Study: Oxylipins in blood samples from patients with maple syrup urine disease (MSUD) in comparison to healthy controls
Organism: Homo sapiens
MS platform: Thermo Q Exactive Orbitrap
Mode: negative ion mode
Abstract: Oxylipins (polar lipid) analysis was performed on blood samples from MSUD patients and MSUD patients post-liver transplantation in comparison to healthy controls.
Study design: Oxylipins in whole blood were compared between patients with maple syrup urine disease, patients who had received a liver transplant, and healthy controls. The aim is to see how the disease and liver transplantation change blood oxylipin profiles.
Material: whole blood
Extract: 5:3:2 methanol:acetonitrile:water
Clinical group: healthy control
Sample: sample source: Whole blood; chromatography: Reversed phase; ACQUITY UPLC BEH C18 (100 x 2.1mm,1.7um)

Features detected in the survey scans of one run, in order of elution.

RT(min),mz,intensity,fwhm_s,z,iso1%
0.76,162.841,2.0e5,4,-,-
0.76,170.892,1.9e5,4,-,-
0.76,164.839,1.8e5,4,-,-
0.76,232.902,1.8e5,4,-,-
0.76,369.983,1.7e5,6,-,-
0.76,455.902,1.7e5,3,-,-
0.76,464.973,1.7e5,4,-,-
0.76,166.061,1.5e5,3,-,-
0.76,418.930,1.4e5,4,-,-
0.76,653.062,1.4e5,4,-,-
0.76,139.050,1.3e5,4,-,-
0.76,422.868,1.2e5,3,-,-
0.76,363.080,1.2e5,3,-,-
0.76,112.050,1.2e5,4,-,-
0.76,228.851,1.2e5,3,-,-
0.76,193.023,1.1e5,4,-,-
0.76,499.955,8.7e4,4,-,-
0.77,193.815,2.4e5,5,-,-
0.77,427.005,2.2e5,4,-,-
0.77,216.918,1.7e5,5,-,-
0.77,206.869,1.6e5,4,-,-
0.77,318.512,1.6e5,4,-,-
0.77,434.903,1.4e5,4,-,-
0.77,140.045,1.3e5,3,-,-
0.77,400.886,1.3e5,5,-,-
0.77,159.076,1.2e5,4,-,-
0.77,154.008,1.1e5,4,-,-
0.77,319.044,1.0e5,3,-,-
0.77,594.877,1.0e5,4,-,-
0.77,190.038,9.8e4,3,-,-
0.77,102.018,8.7e4,3,-,-
0.77,304.061,7.9e4,2,-,-
0.78,368.009,4.3e5,7,-,-
0.78,261.038,3.9e5,5,-,-
0.78,338.067,3.7e5,6,-,-
0.78,379.972,3.6e5,4,-,-
0.78,329.031,3.4e5,5,-,-
0.78,658.068,3.2e5,5,-,-
0.78,134.942,2.9e5,4,-,-
0.78,159.113,2.9e5,5,-,-
0.78,241.011,2.7e5,5,-,-
0.78,674.040,2.6e5,3,-,-
0.78,157.097,2.1e5,5,-,-
0.78,404.055,2.1e5,4,-,-
0.78,136.963,2.1e5,6,-,-
0.78,384.911,1.9e5,4,-,-
0.78,148.963,1.7e5,4,-,-
0.78,439.927,1.5e5,4,-,-
0.78,123.042,1.5e5,4,-,-
0.78,429.012,1.4e5,4,-,-
0.78,466.999,1.3e5,3,-,-
0.78,159.893,1.2e5,5,-,-
0.78,198.917,1.1e5,3,-,-
0.78,185.949,8.8e4,3,-,-
0.78,315.042,4.5e5,5,-,-
0.78,605.157,4.5e5,5,1,19
0.78,636.086,4.1e5,4,1,26
0.78,411.032,4.0e5,4,-,-
0.78,621.130,3.8e5,4,-,-
0.78,461.082,3.6e5,4,-,-
0.78,349.006,3.1e5,7,-,-
0.78,639.130,3.0e5,4,-,-
0.78,211.001,2.9e5,5,-,-
0.78,437.930,2.7e5,5,-,-
0.78,154.917,2.7e5,2,-,-
0.78,463.955,2.6e5,5,1,35
0.78,158.924,2.6e5,5,-,-
0.78,604.070,2.2e5,5,-,-
0.78,448.986,1.7e5,4,-,-
0.78,385.957,1.4e5,4,-,-
0.78,631.080,1.4e5,3,-,-
0.78,381.969,1.4e5,3,-,-
0.78,661.114,1.3e5,3,-,-
0.78,692.042,1.2e5,4,-,-
0.78,654.124,1.2e5,3,-,-
0.78,321.966,1.1e5,3,-,-
0.78,122.984,1.1e5,4,-,-
0.78,566.051,1.1e5,5,-,-
0.78,406.893,1.0e5,3,-,-
0.78,135.055,1.0e5,2,-,-
0.78,433.013,9.8e4,4,-,-
0.78,160.024,9.7e4,3,-,-
0.78,384.959,9.6e4,3,-,-
0.78,304.906,9.4e4,4,-,-
0.79,579.025,3.8e5,4,1,14
0.79,246.941,3.3e5,5,-,-
0.79,404.043,2.8e5,4,-,-
0.79,557.042,2.7e5,3,-,-
0.79,606.075,2.7e5,5,-,-
0.79,152.011,2.4e5,5,-,-
0.79,583.174,2.0e5,4,-,-
0.79,477.076,1.9e5,4,-,-
0.79,390.054,1.8e5,4,-,-
0.79,313.054,1.8e5,4,-,-
0.79,718.114,1.2e5,2,-,-
0.79,391.009,1.0e5,3,-,-
0.79,612.999,7.4e4,3,-,-
0.79,158.892,7.4e4,3,-,-
0.79,594.999,2.1e5,5,-,-
0.79,362.929,1.3e5,3,-,-
0.79,380.016,1.1e5,2,-,-
0.79,640.092,7.7e4,3,-,-
0.80,194.936,1.4e5,3,-,-
0.80,683.991,8.8e4,3,-,-
0.80,442.017,1.5e5,5,-,-
0.80,400.874,7.6e4,3,-,-
0.80,232.883,7.1e4,3,-,-
0.80,771.025,6.1e4,2,-,-
0.80,422.856,5.7e4,3,-,-
0.81,631.936,1.4e5,4,-,-
0.81,194.927,9.1e4,2,-,-
0.81,380.999,4.9e4,3,-,-
0.81,530.911,6.7e4,3,-,-
0.81,348.904,4.6e4,3,-,-
0.82,411.926,4.7e4,2,-,-
0.82,131.035,8.9e4,1,-,-
0.84,145.086,5.2e4,3,-,-
0.84,171.102,4.7e4,4,-,-
0.85,118.003,1.0e5,3,-,-
0.86,105.018,2.1e5,1,-,-
0.86,174.022,4.3e5,2,-,-
0.86,180.999,4.2e5,2,-,-
0.86,652.194,4.1e5,2,-,-
0.86,245.114,3.7e5,2,-,-
0.86,218.103,3.6e5,2,-,-
0.86,290.088,3.3e5,2,-,-
0.86,181.036,3.2e5,1,-,-
0.86,219.077,3.0e5,2,-,-
0.86,116.034,2.9e5,7,-,-
0.86,197.067,2.9e5,2,-,-
0.86,160.061,2.7e5,2,-,-
0.86,423.153,2.5e5,1,-,-
0.86,217.012,2.4e5,2,-,-
0.86,404.043,2.3e5,2,-,-
0.86,231.135,2.1e5,1,-,-
0.86,293.115,2.1e5,3,-,-
0.86,709.118,2.1e5,4,-,-
0.86,214.073,2.1e5,6,-,-
0.86,373.210,2.0e5,1,-,-
0.86,213.026,1.9e5,1,-,-
0.86,307.035,1.9e5,1,-,-
0.86,267.074,1.8e5,1,-,-
0.86,272.089,1.7e5,3,-,-
0.86,302.052,1.5e5,1,-,-
0.86,199.072,1.4e5,10,-,-
0.86,186.045,1.4e5,1,-,-
0.86,304.061,1.3e5,1,-,-
0.86,174.040,1.3e5,1,-,-
0.86,196.061,1.2e5,2,-,-
0.86,118.050,1.2e5,4,-,-
0.86,158.045,1.1e5,2,-,-
0.86,115.014,1.1e5,6,-,-
0.86,131.045,9.0e4,1,-,-
0.87,129.018,5.0e5,2,-,-
0.87,320.063,3.8e5,2,-,-
0.87,188.002,3.8e5,2,-,-
0.87,147.044,3.6e5,2,-,-
0.87,208.983,3.5e5,2,-,-
0.87,148.979,3.3e5,3,-,-
0.87,111.007,3.3e5,2,-,-
0.87,649.101,3.3e5,3,-,-
0.87,259.130,3.1e5,2,-,-
0.87,162.022,3.1e5,1,-,-
0.87,229.156,3.0e5,2,-,-
0.87,261.041,2.8e5,2,-,-
0.87,173.008,2.6e5,3,-,-
0.87,162.956,2.6e5,2,-,-
0.87,239.059,2.4e5,1,-,-
0.87,184.061,2.4e5,3,-,-
0.87,222.030,2.1e5,2,-,-
0.87,263.009,2.0e5,2,-,-
0.87,277.015,2.0e5,2,-,-
0.87,187.001,2.0e5,2,-,-
0.87,269.088,2.0e5,2,-,-
0.87,131.034,1.9e5,2,-,-
0.87,101.023,1.9e5,6,-,-
0.87,227.104,1.9e5,5,-,-
0.87,116.049,1.8e5,1,-,-
0.87,243.044,1.7e5,1,-,-
0.87,208.973,1.6e5,2,-,-
0.87,252.980,1.6e5,1,-,-
0.87,185.993,1.6e5,1,-,-
0.87,241.012,1.6e5,14,-,-
0.87,655.109,1.3e5,2,-,-
0.87,190.017,1.3e5,1,-,-
0.87,171.005,1.1e5,4,-,-
0.87,157.097,1.1e5,3,-,-
0.87,365.136,1.0e5,1,-,-
0.87,419.924,1.0e5,4,-,-
0.87,689.997,9.6e4,1,-,-
0.87,226.083,9.2e4,3,-,-
0.87,157.011,5.0e5,3,-,-
0.87,136.890,4.9e5,6,-,-
0.87,112.039,3.7e5,21,-,-
0.87,138.030,3.4e5,7,-,-
0.87,108.901,3.3e5,4,-,-
0.87,346.056,3.3e5,15,-,-
0.87,247.093,3.1e5,7,-,-
0.87,110.898,2.4e5,4,-,-
0.87,209.067,2.2e5,6,-,-
0.87,183.015,2.1e5,4,-,-
0.87,232.059,2.1e5,2,-,-
0.87,404.999,2.0e5,7,-,-
0.87,170.901,1.9e5,7,-,-
0.87,271.070,1.9e5,2,-,-
0.87,161.011,1.9e5,5,-,-
0.87,160.998,1.7e5,2,-,-
0.87,384.996,1.5e5,9,-,-
0.87,131.000,1.5e5,5,-,-
0.87,453.906,1.3e5,5,-,-
0.87,456.009,1.2e5,2,-,-
0.87,445.017,1.2e5,8,-,-
0.87,671.084,1.2e5,2,-,-
0.87,102.018,1.1e5,4,-,-
0.87,605.157,1.0e5,2,-,-
0.88,369.983,4.3e5,10,-,-
0.88,124.006,4.1e5,6,-,-
0.88,123.019,3.9e5,9,-,-
0.88,163.839,3.2e5,7,-,-
0.88,417.928,3.2e5,5,-,-
0.88,165.836,3.2e5,4,-,-
0.88,411.044,2.9e5,7,-,-
0.88,385.957,2.3e5,6,-,-
0.88,120.019,2.2e5,9,-,-
0.88,163.027,2.1e5,4,-,-
0.88,403.950,2.1e5,8,-,-
0.88,658.069,2.1e5,6,-,-
0.88,177.022,2.0e5,2,-,-
0.88,305.070,1.9e5,8,-,-
0.88,135.894,1.9e5,6,-,-
0.88,166.050,1.8e5,10,-,-
0.88,360.867,1.8e5,8,-,-
0.88,208.953,1.7e5,5,-,-
0.88,275.018,1.6e5,22,-,-
0.88,213.088,1.6e5,13,-,-
0.88,176.022,1.6e5,6,-,-
0.88,190.038,1.4e5,6,-,-
0.88,156.915,1.4e5,12,-,-
0.88,163.050,1.2e5,7,-,-
0.88,495.042,1.2e5,2,-,-
0.88,226.975,1.1e5,3,-,-
0.88,227.983,9.4e4,3,-,-
0.88,133.039,5.0e5,10,-,-
0.88,178.061,4.4e5,7,-,-
0.88,171.067,4.2e5,10,-,-
0.88,155.045,4.0e5,9,-,-
0.88,114.018,3.9e5,12,-,-
0.88,116.024,3.9e5,13,-,-
0.88,146.035,3.8e5,6,-,-
0.88,187.062,3.7e5,6,-,-
0.88,193.072,3.6e5,8,-,-
0.88,132.945,2.9e5,7,-,-
0.88,144.056,2.9e5,10,-,-
0.88,205.072,2.8e5,7,-,-
0.88,172.027,2.6e5,6,-,-
0.88,389.061,2.4e5,5,-,-
0.88,149.035,2.3e5,6,-,-
0.88,216.089,2.2e5,6,-,-
0.88,156.924,2.2e5,9,-,-
0.88,340.993,2.1e5,12,-,-
0.88,170.056,2.0e5,8,-,-
0.88,190.061,1.8e5,9,-,-
0.88,184.072,1.8e5,10,-,-
0.88,142.061,1.6e5,9,-,-
0.88,232.084,1.5e5,6,-,-
0.88,173.056,1.5e5,8,-,-
0.88,211.001,1.5e5,17,-,-
0.88,244.085,1.4e5,5,-,-
0.88,303.003,1.3e5,26,-,-
0.88,221.068,1.3e5,2,-,-
0.88,156.040,1.3e5,6,-,-
0.88,167.833,1.3e5,3,-,-
0.88,275.054,1.3e5,5,-,-
0.88,674.041,1.2e5,3,-,-
0.88,391.008,1.1e5,6,-,-
0.88,475.886,1.1e5,2,-,-
0.88,246.100,1.1e5,9,-,-
0.88,218.069,1.1e5,2,-,-
0.88,386.998,1.0e5,2,-,-
0.89,376.945,2.7e5,8,-,-
0.89,229.012,2.4e5,7,-,-
0.89,204.054,1.2e5,6,-,-
0.89,235.083,1.1e5,4,-,-
0.89,463.955,3.0e5,7,-,-
0.89,604.070,1.9e5,13,-,-
0.89,272.000,1.4e5,8,-,-
0.89,459.913,1.3e5,3,-,-
0.89,131.081,1.1e5,1,-,-
0.89,406.962,1.1e5,7,-,-
0.89,683.991,1.1e5,6,-,-
0.89,483.981,9.9e4,4,-,-
0.89,427.005,9.5e4,5,-,-
0.90,348.998,2.9e5,17,-,-
0.90,216.918,2.3e5,13,-,-
0.90,143.069,1.7e5,6,-,-
0.90,168.029,1.4e5,2,-,-
0.90,170.892,1.3e5,7,-,-
0.90,329.030,3.8e5,20,-,-
0.90,259.023,3.7e5,9,-,-
0.90,379.972,2.3e5,8,-,-
0.90,437.930,2.1e5,7,-,-
0.90,154.897,2.0e5,9,-,-
0.90,369.021,1.9e5,14,-,-
0.90,195.113,1.8e5,3,-,-
0.90,194.946,1.5e5,10,-,-
0.90,194.936,1.5e5,10,-,-
0.90,479.929,1.5e5,4,-,-
0.90,225.061,1.5e5,12,-,-
0.90,144.869,1.4e5,5,-,-
0.90,158.035,1.2e5,5,-,-
0.90,231.089,1.1e5,8,-,-
0.90,400.887,1.1e5,4,-,-
0.90,496.044,1.0e5,5,-,-
0.90,639.131,9.4e4,5,-,-
0.91,315.042,4.6e5,12,-,-
0.91,199.804,4.4e5,6,-,-
0.91,273.073,3.6e5,7,-,-
0.91,161.046,3.5e5,7,-,-
0.91,579.026,3.1e5,17,-,-
0.91,175.072,2.9e5,17,-,-
0.91,162.841,2.8e5,5,-,-
0.91,636.086,2.8e5,6,-,-
0.91,411.031,2.5e5,10,-,-
0.91,442.017,2.3e5,30,-,-
0.91,313.053,2.3e5,14,-,-
0.91,102.955,2.0e5,21,-,-
0.91,688.998,2.0e5,19,-,-
0.91,557.043,2.0e5,8,-,-
0.91,203.057,1.5e5,5,-,-
0.91,256.015,1.5e5,18,-,-
0.91,324.890,1.5e5,16,-,-
0.91,206.967,1.4e5,24,-,-
0.91,181.072,1.4e5,9,-,-
0.91,126.018,1.3e5,6,-,-
0.91,371.011,1.3e5,5,-,-
0.91,255.060,1.3e5,5,-,-
0.91,180.040,1.2e5,5,-,-
0.91,613.000,1.1e5,5,-,-
0.91,429.011,1.0e5,21,-,-
0.91,426.965,1.0e5,3,-,-
0.91,565.048,4.3e5,8,-,-
0.91,308.978,3.9e5,17,-,-
0.91,162.019,1.9e5,4,-,-
0.91,168.040,1.9e5,8,-,-
0.91,558.065,1.8e5,12,-,-
0.91,164.839,1.8e5,7,-,-
0.91,344.893,1.7e5,9,-,-
0.91,594.877,1.6e5,11,-,-
0.91,606.075,1.6e5,10,-,-
0.91,692.042,1.5e5,10,-,-
0.91,506.992,1.4e5,18,-,-
0.91,135.066,1.4e5,19,-,-
0.91,710.979,1.2e5,6,-,-
0.91,146.866,1.1e5,3,-,-
0.91,445.006,1.0e5,11,-,-
0.91,249.099,9.9e4,3,-,-
0.91,133.059,9.4e4,2,-,-
0.92,363.120,3.5e5,3,-,-
0.92,198.917,8.8e4,3,-,-
0.93,157.051,4.5e5,7,-,-
0.93,160.051,4.4e5,7,-,-
0.93,202.073,3.1e5,6,-,-
0.93,196.072,2.0e5,10,-,-
0.93,135.019,1.6e5,10,-,-
0.93,156.056,1.5e5,7,-,-
0.93,161.082,1.5e5,18,-,-
0.93,198.078,1.3e5,19,-,-
0.93,172.051,1.3e5,5,-,-
0.93,115.029,1.3e5,5,-,-
0.93,400.876,1.2e5,15,-,-
0.93,221.067,1.2e5,3,-,-
0.93,162.030,1.1e5,4,-,-
0.93,149.046,4.9e5,7,-,-
0.93,133.051,4.8e5,8,-,-
0.93,119.024,4.7e5,9,-,-
0.93,177.077,4.5e5,10,-,-
0.93,150.030,3.9e5,6,-,-
0.93,135.055,3.6e5,27,-,-
0.93,126.030,3.4e5,10,-,-
0.93,141.029,3.4e5,7,-,-
0.93,154.918,3.3e5,12,-,-
0.93,245.129,3.3e5,4,-,-
0.93,191.057,3.0e5,6,-,-
0.93,201.077,2.9e5,6,-,-
0.93,110.023,2.8e5,10,-,-
0.93,151.061,2.8e5,8,-,-
0.93,129.029,2.8e5,18,-,-
0.93,174.066,2.7e5,11,-,-
0.93,136.963,2.6e5,40,-,-
0.93,137.045,2.6e5,7,-,-
0.93,186.078,2.4e5,10,-,-
0.93,173.046,2.4e5,7,-,-
0.93,219.088,2.3e5,7,-,-
0.93,165.077,2.3e5,20,-,-
0.93,176.046,2.2e5,6,-,-
0.93,182.056,2.1e5,7,-,-
0.93,216.928,2.0e5,9,-,-
0.93,167.977,2.0e5,33,-,-
0.93,194.056,2.0e5,7,-,-
0.93,190.073,1.9e5,7,-,-
